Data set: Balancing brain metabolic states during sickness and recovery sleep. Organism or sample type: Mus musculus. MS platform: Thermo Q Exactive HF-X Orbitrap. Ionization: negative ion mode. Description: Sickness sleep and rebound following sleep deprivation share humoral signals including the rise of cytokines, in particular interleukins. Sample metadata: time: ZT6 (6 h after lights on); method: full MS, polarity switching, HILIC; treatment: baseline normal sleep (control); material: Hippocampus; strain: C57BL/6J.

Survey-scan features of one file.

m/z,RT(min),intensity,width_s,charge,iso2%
129.0920,3.08,2.5e6,44,-,-
73.0294,3.08,2.1e6,8,-,-
117.0192,3.08,7.2e5,56,-,-
917.4803,3.08,3.9e5,13,2,-
146.0821,3.12,3.5e5,20,-,-
132.0565,3.13,9.3e5,4,-,-
120.0566,3.13,6.5e5,4,-,-
107.0443,3.13,4.2e5,4,-,-
163.0625,3.13,3.7e5,7,-,-
118.0410,3.13,3.5e5,6,-,-
94.9902,3.13,3.3e5,15,-,-
89.0310,3.17,2.8e6,7,1,39
89.0179,3.17,2.3e6,4,-,-
89.0090,3.17,4.8e5,9,-,-
187.0418,3.21,2.9e6,10,-,-
93.0012,3.21,1.0e6,253,-,-
121.0294,3.23,4.3e6,11,-,-
93.0344,3.23,4.2e6,36,-,-
129.0920,3.23,2.7e6,7,-,-
73.0294,3.23,2.3e6,18,-,-
171.1389,3.23,1.8e6,43,-,-
309.1125,3.23,3.1e5,17,-,-
134.0359,3.25,4.3e5,6,-,-
122.0358,3.25,4.0e5,9,-,-
101.0607,3.28,4.5e6,4,-,-
157.1232,3.28,4.3e6,26,-,-
89.0174,3.28,4.0e6,4,1,-
129.0192,3.28,3.0e6,15,-,-
109.0406,3.28,2.2e6,7,-,-
136.0515,3.28,7.3e5,13,-,-
145.0518,3.28,7.1e5,11,-,-
110.0358,3.28,6.2e5,15,-,-
148.0515,3.28,6.1e5,8,-,-
163.0625,3.28,6.0e5,8,-,-
133.0518,3.28,6.0e5,8,-,-
121.0518,3.28,5.9e5,11,-,-
111.0562,3.28,5.1e5,6,-,-
105.0457,3.28,4.7e5,8,-,-
147.0675,3.28,4.5e5,15,-,-
150.0671,3.28,4.4e5,12,-,-
68.0141,3.28,3.5e5,12,-,-
97.0405,3.28,3.4e5,13,-,-
162.0671,3.28,3.4e5,13,-,-
131.0361,3.28,3.0e5,15,-,-
121.0294,3.30,4.1e6,4,-,-
138.0195,3.30,3.4e6,42,-,-
191.0196,3.30,2.1e6,36,-,-
84.0091,3.30,1.2e6,36,-,-
353.1452,3.32,6.2e5,11,-,-
95.0250,3.34,3.4e5,18,-,-
281.0989,3.36,3.0e5,16,-,-
121.0293,3.38,3.8e6,16,-,-
236.0047,3.40,6.3e5,19,-,-
101.0607,3.43,4.2e6,10,-,-
111.0199,3.43,3.7e6,10,1,-
107.0362,3.45,1.0e6,19,-,-
130.0408,3.45,5.4e5,16,-,-
273.0761,3.47,6.0e5,13,-,-
87.0088,3.53,3.5e6,18,-,-
89.0391,3.53,2.4e6,6,-,-
89.0088,3.53,1.9e6,8,-,-
89.2694,3.53,1.6e6,13,-,-
88.7802,3.53,1.5e6,15,-,-
288.9858,3.53,3.5e5,13,-,-
186.0454,3.55,2.9e6,11,1,32
221.0122,3.58,1.5e6,6,-,-
160.0614,3.58,6.5e5,15,-,-
270.9755,3.58,3.4e5,16,-,-
377.1419,3.58,3.3e5,9,-,-
101.0606,3.60,4.2e6,11,-,-
87.0452,3.60,3.4e6,16,-,-
179.0560,3.60,6.2e5,13,-,-
289.0371,3.60,5.9e5,13,-,-
263.0406,3.60,4.1e5,17,-,-
129.0192,3.62,3.0e6,12,-,-
115.0763,3.64,4.4e6,16,-,-
178.0178,3.64,7.7e5,8,-,-
121.0294,3.66,3.9e6,7,-,-
377.0407,3.66,7.1e5,11,-,-
82.0410,3.66,5.4e5,6,-,-
134.0362,3.66,3.4e5,3,-,-
163.0621,3.66,3.3e5,5,-,-
89.0178,3.68,4.6e6,5,-,-
135.0451,3.68,4.9e5,20,-,-
134.0471,3.70,1.1e6,8,-,-
73.0294,3.72,2.0e6,3,-,-
157.1232,3.73,4.4e6,15,-,-
76.9700,3.73,6.4e5,105,-,-
71.0138,3.73,4.7e5,12,-,-
130.0508,3.73,4.2e5,15,-,-
223.1186,3.73,4.0e5,12,-,-
101.0607,3.75,4.6e6,11,-,-
129.0920,3.75,2.4e6,11,-,-
89.0312,3.75,2.0e6,7,-,-
91.0285,3.75,1.7e6,10,-,-
73.0294,3.77,2.3e6,9,-,-
121.0293,3.79,4.3e6,7,-,-
191.0196,3.79,3.4e6,14,-,-
96.9695,3.79,1.4e6,42,-,-
129.0192,3.81,3.9e6,9,-,-
103.0400,3.81,3.1e6,8,1,9
83.0251,3.81,1.4e6,6,-,-
91.0300,3.81,9.6e5,6,-,-
132.0565,3.81,5.3e5,6,-,-
120.0566,3.81,4.7e5,6,-,-
82.0410,3.81,4.5e5,6,-,-
145.0519,3.81,3.7e5,6,-,-
133.0518,3.81,3.1e5,6,-,-
87.0452,3.83,3.7e6,8,-,-
138.0195,3.83,3.4e6,11,-,-
89.0176,3.83,1.3e6,5,-,-
143.1076,3.85,3.2e6,12,-,-
121.0294,3.89,4.4e6,21,-,-
101.0607,3.90,4.6e6,12,-,-
93.0345,3.90,4.0e6,20,-,-
103.0400,3.90,2.4e6,7,-,-
115.0399,3.90,1.0e6,30,1,-
239.0438,3.90,9.8e5,14,1,-
157.1233,3.92,4.4e6,6,-,-
84.0090,3.92,1.2e6,19,1,-
73.0294,3.94,2.4e6,11,-,-
119.0348,3.94,4.9e5,25,-,-
157.1233,3.96,4.5e6,27,-,-
143.1076,3.96,3.5e6,9,-,-
255.2329,3.96,3.3e6,56,-,-
107.0362,3.96,1.2e6,5,-,-
169.0175,3.96,1.2e6,11,1,-
132.0566,3.96,6.6e5,5,-,-
417.1167,3.96,4.7e5,15,1,-
121.0518,3.96,4.2e5,7,-,-
163.0622,3.96,3.2e5,6,-,-
148.0515,3.96,3.0e5,5,-,-
120.0566,3.98,3.9e5,6,-,-
135.0504,4.00,2.3e6,7,1,-
96.9695,4.00,1.4e6,14,-,-
138.0195,4.02,3.6e6,9,-,-
129.0920,4.04,2.6e6,11,-,-
533.1863,4.04,1.0e6,11,1,-
448.0405,4.04,6.7e5,20,1,-
466.1021,4.04,4.4e5,17,1,-
121.0294,4.05,4.6e6,12,-,-
266.0894,4.05,3.9e6,15,1,-
85.0295,4.05,1.2e6,19,-,-
135.0440,4.05,8.5e5,14,1,-
112.9854,4.05,8.3e5,5,-,-
541.1720,4.05,8.1e5,12,1,-
288.0713,4.05,3.9e5,18,1,-
477.1772,4.07,6.7e5,19,-,-
106.0410,4.11,2.9e6,7,-,-
134.0501,4.11,3.6e5,7,-,-
152.0022,4.13,5.8e5,12,-,-
101.0607,4.15,4.5e6,10,-,-
134.0503,4.15,3.4e5,9,-,-
109.0406,4.17,1.6e6,15,1,-
83.0251,4.17,1.5e6,23,-,-
91.0301,4.17,9.1e5,10,-,-
132.0567,4.17,7.9e5,7,-,-
92.0254,4.17,7.8e5,12,-,-
82.0410,4.17,7.3e5,6,-,-
136.0515,4.17,5.3e5,8,-,-
145.0519,4.17,4.6e5,11,-,-
163.0625,4.17,4.5e5,7,-,-
133.0519,4.17,4.0e5,7,1,-
148.0515,4.17,3.9e5,17,-,-
111.0563,4.17,3.8e5,18,-,-
124.0515,4.17,3.6e5,23,-,-
150.0672,4.17,3.6e5,7,-,-
107.0443,4.17,3.6e5,7,-,-
105.0457,4.17,3.5e5,10,-,-
134.0362,4.17,3.3e5,17,-,-
147.0675,4.17,3.1e5,7,-,-
122.0359,4.17,3.0e5,7,-,-
81.0458,4.17,3.0e5,10,-,-
130.0409,4.17,3.0e5,7,-,-
138.0196,4.19,3.4e6,5,-,-
112.9855,4.19,8.7e5,20,-,-
95.9801,4.19,6.9e5,94,-,-
129.0920,4.20,2.5e6,10,-,-
294.9932,4.20,6.6e5,46,-,-
372.9706,4.20,5.0e5,42,-,-
110.0359,4.22,4.3e5,11,-,-
91.0400,4.22,3.6e5,11,-,-
101.0607,4.26,4.4e6,7,-,-
76.9700,4.26,5.9e5,25,-,-
121.0294,4.28,4.5e6,8,-,-
93.0345,4.28,3.9e6,16,-,-
129.0920,4.28,2.5e6,8,-,-
115.0400,4.28,9.8e5,25,-,-
169.0981,4.28,5.5e5,79,-,-
116.0352,4.28,4.8e5,16,-,-
138.0196,4.30,3.4e6,8,-,-
120.0566,4.30,4.7e5,5,-,-
101.0607,4.32,4.4e6,6,-,-
135.0662,4.32,3.1e6,6,-,-
285.0744,4.34,1.2e6,15,1,-
315.0851,4.34,1.0e6,16,1,-
91.0400,4.36,2.7e6,6,-,-
112.0516,4.36,2.6e6,17,1,-
85.0295,4.37,1.2e6,20,-,-
71.0138,4.39,4.0e5,32,-,-
157.1233,4.41,4.3e6,17,-,-
138.0195,4.41,3.5e6,7,-,-
129.0920,4.41,2.5e6,7,-,-
101.0607,4.43,4.5e6,10,-,-
93.0345,4.43,4.0e6,17,-,-
171.1390,4.43,1.6e6,55,-,-
143.1076,4.45,3.2e6,5,-,-
124.9912,4.45,6.2e5,5,-,-
335.0791,4.49,6.3e5,23,-,-
155.0097,4.49,5.3e5,16,-,-
96.9773,4.49,4.2e5,129,-,-
238.0435,4.49,3.3e5,23,-,-
161.0625,4.51,3.4e5,8,-,-
134.0473,4.54,2.3e6,11,-,-
73.0294,4.54,2.0e6,9,-,-
239.0399,4.54,1.3e6,23,1,-
71.0138,4.56,7.1e5,10,-,-
123.0216,4.56,3.6e5,17,-,-
126.9871,4.58,1.1e6,6,-,-
107.0362,4.58,9.7e5,7,-,-
132.0566,4.58,7.8e5,8,-,-
82.0410,4.58,5.3e5,8,-,-
120.0566,4.58,5.1e5,4,-,-
145.0518,4.58,4.8e5,6,-,-
136.0514,4.58,4.7e5,9,-,-
161.0625,4.58,4.5e5,15,-,-
423.1850,4.58,4.5e5,11,1,-
148.0515,4.58,4.0e5,7,-,-
121.0518,4.58,3.4e5,9,-,-
118.0410,4.58,3.4e5,4,-,-
130.0409,4.58,3.3e5,4,-,-
105.0457,4.58,3.2e5,8,-,-
133.0520,4.58,3.2e5,6,-,-
238.1277,4.58,3.2e5,179,-,-
278.1292,4.60,1.3e6,13,1,42
76.9700,4.60,6.2e5,4,-,-
354.1398,4.60,3.8e5,24,1,-
79.9573,4.60,3.1e5,7,-,-
101.0607,4.62,4.4e6,6,-,-
85.0294,4.62,2.5e6,15,-,-
243.0621,4.62,1.3e6,4,-,-
179.0560,4.62,7.3e5,23,-,-
177.0223,4.62,5.5e5,11,-,-
171.0429,4.62,3.2e5,12,-,-
147.0298,4.62,3.0e5,12,-,-
69.0345,4.64,1.5e6,15,1,-
134.0491,4.64,1.2e6,27,-,-
181.0717,4.64,3.9e5,16,-,-
143.1076,4.66,3.3e6,15,-,-
253.1292,4.68,6.2e5,19,1,-
195.0444,4.68,3.4e5,18,-,-
405.1242,4.68,3.4e5,12,-,-
79.9573,4.69,5.0e5,8,-,-
76.9700,4.71,5.5e5,12,-,-
123.0216,4.71,5.3e5,9,-,-
144.0301,4.71,4.7e5,28,-,-
85.0295,4.73,2.0e6,9,-,-
125.9907,4.73,3.9e5,19,-,-
106.9807,4.73,3.8e5,23,-,-
315.0028,4.73,3.5e5,27,-,-
129.0920,4.75,2.6e6,10,-,-
82.0410,4.75,5.5e5,5,-,-
91.0301,4.75,4.4e5,9,-,-
387.1217,4.75,4.3e5,17,-,-
135.0780,4.75,3.9e5,6,-,-
101.0607,4.77,4.6e6,10,-,-
121.0294,4.77,4.6e6,29,-,-
157.1233,4.77,4.5e6,9,-,-
138.0195,4.77,3.5e6,5,-,-
171.1390,4.77,1.6e6,8,-,-
112.9855,4.77,8.6e5,23,-,-
336.0791,4.77,7.4e5,19,-,-
151.0399,4.77,7.3e5,53,-,-
372.1047,4.77,4.2e5,19,-,-
317.0181,4.77,4.2e5,16,-,-
126.9871,4.79,2.3e6,9,-,-
174.0407,4.79,1.3e6,25,-,-
123.0216,4.79,5.7e5,9,-,-
93.0345,4.81,3.9e6,20,-,-
369.0608,4.81,2.4e6,16,1,5
73.0294,4.81,2.2e6,28,-,-
157.1233,4.83,4.4e6,11,-,-
138.0195,4.83,3.7e6,10,-,-
129.0920,4.83,2.6e6,11,-,-
103.0148,4.83,7.8e5,5,-,-
110.0247,4.83,6.3e5,17,1,-
85.0294,4.86,1.3e6,14,-,-
454.1502,4.86,5.3e5,17,1,-
119.0349,4.90,4.8e5,33,-,-
219.1753,4.92,2.9e6,152,-,-
112.9855,4.92,8.8e5,16,-,-
101.0243,4.92,7.4e5,82,-,-
76.9700,4.92,5.7e5,14,-,-
154.0873,4.92,5.0e5,134,-,-
245.0778,4.92,4.3e5,15,-,-
123.0216,4.92,3.5e5,9,-,-
174.0988,4.94,1.2e6,8,-,-
109.0406,4.96,1.3e6,5,-,-
166.9936,4.96,1.2e6,33,-,-
146.0457,4.96,8.3e5,9,-,-
91.0301,4.96,7.6e5,5,-,-
107.0362,4.96,7.4e5,5,-,-
92.0254,4.96,6.4e5,23,-,-
132.0566,4.96,6.3e5,5,-,-
145.0519,4.96,4.8e5,6,-,-
136.0514,4.96,4.3e5,5,-,-
120.0566,4.96,4.3e5,5,-,-
130.0407,4.96,3.7e5,7,-,-
107.0443,4.96,3.6e5,5,-,-
148.0515,4.96,3.5e5,5,-,-
110.0359,4.96,3.3e5,5,-,-
163.0626,4.96,3.2e5,6,-,-
105.0457,4.96,3.2e5,5,-,-
121.0518,4.96,3.0e5,5,-,-
164.0716,4.98,1.6e6,6,-,-
101.0607,5.01,4.5e6,18,-,-
121.0294,5.03,4.4e6,10,-,-
157.1233,5.03,4.2e6,10,-,-
93.0345,5.03,3.9e6,37,-,-
171.1390,5.03,1.6e6,129,-,-
85.0295,5.03,1.2e6,35,-,-
115.0400,5.03,9.8e5,26,-,-
328.0451,5.03,8.1e5,28,1,-
138.0195,5.05,3.5e6,10,-,-
143.1076,5.05,3.3e6,17,-,-
129.0920,5.05,2.5e6,9,-,-
146.0458,5.05,1.6e6,6,-,-
76.9700,5.09,6.0e5,15,-,-
173.0954,5.11,8.1e5,7,-,-
346.1189,5.13,4.5e5,17,-,-
89.0244,5.15,2.6e6,44,-,-
217.0829,5.17,2.3e6,11,1,-
146.0458,5.17,2.2e6,7,-,-
112.9855,5.17,8.0e5,6,-,-
107.0362,5.17,4.7e5,6,-,-
132.0566,5.17,4.3e5,6,-,-
322.1142,5.17,4.1e5,28,-,-
121.0294,5.18,4.4e6,8,-,-
157.1233,5.18,4.3e6,27,-,-
165.0749,5.18,8.2e5,15,1,-
237.1244,5.20,2.2e6,97,-,-
73.0295,5.20,2.2e6,11,-,-
193.0716,5.20,1.1e6,18,1,-
156.0752,5.20,3.6e5,16,-,-
143.1076,5.22,3.2e6,27,-,-
173.0955,5.22,1.2e6,12,-,-
75.0087,5.22,1.0e6,45,-,-
174.0407,5.30,1.2e6,100,-,-
189.0404,5.30,9.1e5,17,1,-
112.9856,5.30,7.2e5,5,-,-
95.9801,5.30,6.8e5,18,-,-
82.0410,5.33,4.9e5,5,-,-
136.0515,5.33,4.0e5,5,-,-
111.0563,5.33,3.1e5,6,-,-
138.0196,5.35,3.4e6,9,-,-
135.9450,5.35,7.8e5,14,-,-
115.0400,5.37,1.0e6,36,-,-
101.0243,5.45,7.1e5,9,-,-
93.0013,5.45,6.7e5,10,-,-
151.0400,5.45,6.7e5,15,-,-
147.0298,5.45,3.0e5,48,-,-
235.0823,5.47,1.2e6,32,-,-
101.0607,5.54,4.3e6,19,-,-
138.0196,5.54,3.5e6,10,-,-
73.0295,5.54,2.1e6,7,-,-
101.0243,5.54,6.6e5,7,1,-
107.0362,5.54,4.0e5,10,-,-
135.9450,5.58,7.3e5,15,-,-
85.0295,5.62,1.1e6,43,-,-
76.9700,5.62,6.0e5,23,-,-
121.0294,5.64,4.1e6,8,-,-
143.1076,5.64,3.2e6,8,-,-
187.0723,5.64,2.9e6,33,-,-
106.0410,5.64,2.9e6,10,-,-
73.0295,5.64,2.1e6,8,-,-
91.0301,5.64,3.6e5,10,-,-
93.0345,5.66,3.7e6,6,-,-
138.0196,5.66,3.5e6,8,-,-
112.9855,5.66,8.0e5,17,-,-
95.9801,5.66,7.2e5,16,-,-
78.9188,5.66,6.8e5,6,-,-
147.0298,5.66,3.8e5,13,-,-
93.0013,5.68,7.0e5,22,-,-
130.0872,5.71,7.5e5,8,-,-
151.0400,5.71,6.5e5,9,-,-
137.1044,5.71,6.1e5,8,-,-
101.0243,5.73,6.1e5,10,-,-
78.9188,5.75,1.2e6,6,-,-
101.0607,5.77,4.2e6,6,-,-
157.1233,5.77,4.2e6,31,-,-
87.0451,5.77,3.5e6,127,-,-
129.0920,5.77,2.4e6,15,-,-
76.9700,5.77,6.4e5,7,-,-
147.0298,5.77,4.3e5,7,-,-
143.1076,5.79,3.1e6,6,-,-
73.0295,5.79,2.1e6,6,-,-
135.9450,5.79,6.4e5,22,-,-
199.0376,5.79,6.2e5,9,-,-
254.9332,5.79,3.5e5,18,-,-
80.9168,5.81,1.5e6,11,-,-
